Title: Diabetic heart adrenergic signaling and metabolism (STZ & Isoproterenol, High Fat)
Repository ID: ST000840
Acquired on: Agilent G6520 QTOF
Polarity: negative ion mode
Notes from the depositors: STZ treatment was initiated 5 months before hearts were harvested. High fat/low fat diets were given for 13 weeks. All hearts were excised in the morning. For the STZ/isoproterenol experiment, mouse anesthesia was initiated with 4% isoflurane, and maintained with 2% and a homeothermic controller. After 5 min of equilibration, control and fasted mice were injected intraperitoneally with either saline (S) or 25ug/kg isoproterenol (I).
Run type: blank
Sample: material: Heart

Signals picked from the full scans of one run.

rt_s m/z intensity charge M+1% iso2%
449 940.753 1.6e3 - - -
449 758.550 1.4e3 - - -
449 1048.774 1.4e3 - - -
450 860.869 3.0e3 - - -
450 657.943 2.8e3 - - -
450 634.905 2.5e3 - - -
450 794.520 2.1e3 - - -
450 705.872 2.0e3 - - -
450 916.784 1.9e3 - - -
450 787.858 1.8e3 - - -
450 870.806 1.7e3 - - -
450 832.826 1.4e3 - - -
450 736.846 1.4e3 - - -
450 1090.780 1.4e3 - - -
451 950.838 3.1e3 - - -
451 510.002 2.7e3 - - -
451 721.901 2.4e3 - - -
451 616.875 2.3e3 - - -
451 706.834 2.1e3 - - -
451 641.521 1.9e3 - - -
451 557.939 1.6e3 - - -
451 1038.758 1.6e3 - - -
451 338.922 1.6e3 - - -
451 852.790 1.5e3 - - -
451 983.962 1.5e3 - - -
451 664.860 1.5e3 - - -
451 751.834 1.4e3 - - -
452 410.888 3.8e3 - - -
452 745.874 2.1e3 - - -
452 878.844 1.9e3 - - -
452 1010.725 1.7e3 - - -
452 779.877 1.6e3 - - -
452 1086.689 1.4e3 - - -
453 780.851 2.3e3 - - -
453 657.535 2.2e3 - - -
453 682.847 2.1e3 - - -
453 816.782 1.9e3 - - -
453 880.820 1.9e3 - - -
453 828.801 1.8e3 - - -
453 640.851 1.8e3 - - -
453 643.530 1.7e3 - - -
453 893.788 1.5e3 - - -
453 1068.712 1.4e3 - - -
453 753.834 1.4e3 - - -
453 586.898 1.3e3 - - -
454 730.856 2.4e3 - - -
454 764.831 2.2e3 - - -
454 663.880 1.6e3 - - -
454 962.776 1.6e3 - - -
454 770.824 1.6e3 - - -
454 685.570 1.5e3 - - -
455 736.508 5.1e3 - - -
455 634.896 2.5e3 - - -
455 862.817 2.2e3 - - -
455 763.881 1.9e3 - - -
455 904.793 1.8e3 - - -
455 647.864 1.6e3 - - -
455 934.751 1.6e3 - - -
455 952.749 1.6e3 - - -
456 844.883 4.9e3 - - -
456 176.001 3.2e3 - - -
456 592.913 2.8e3 - - -
456 796.890 2.8e3 - - -
456 624.847 1.7e3 - - -
456 584.909 1.7e3 - - -
456 1044.741 1.6e3 - - -
456 1090.764 1.4e3 - - -
457 657.972 2.5e3 - - -
457 716.877 2.5e3 - - -
457 697.910 2.3e3 - - -
457 657.873 2.1e3 - - -
457 845.843 1.7e3 - - -
457 389.012 1.6e3 - - -
457 870.782 1.5e3 - - -
457 1016.713 1.4e3 - - -
457 635.876 1.4e3 - - -
457 839.811 1.4e3 - - -
458 892.821 2.5e3 - - -
458 681.903 2.3e3 - - -
458 692.877 2.3e3 - - -
458 792.798 2.2e3 - - -
458 932.808 2.0e3 - - -
458 146.018 2.0e3 - - -
458 856.813 1.8e3 - - -
458 1056.762 1.7e3 - - -
458 746.825 1.6e3 - - -
458 898.751 1.6e3 - - -
458 1034.719 1.5e3 - - -
458 659.878 1.5e3 - - -
458 1024.773 1.4e3 - - -
459 656.549 5.1e3 - - -
459 836.832 2.1e3 - - -
459 751.515 1.8e3 1 74 -
459 610.957 1.7e3 - - -
459 734.821 1.7e3 - - -
459 916.770 1.7e3 - - -
459 928.781 1.7e3 - - -
459 968.758 1.6e3 - - -
459 776.793 1.6e3 - - -
459 927.797 1.6e3 - - -
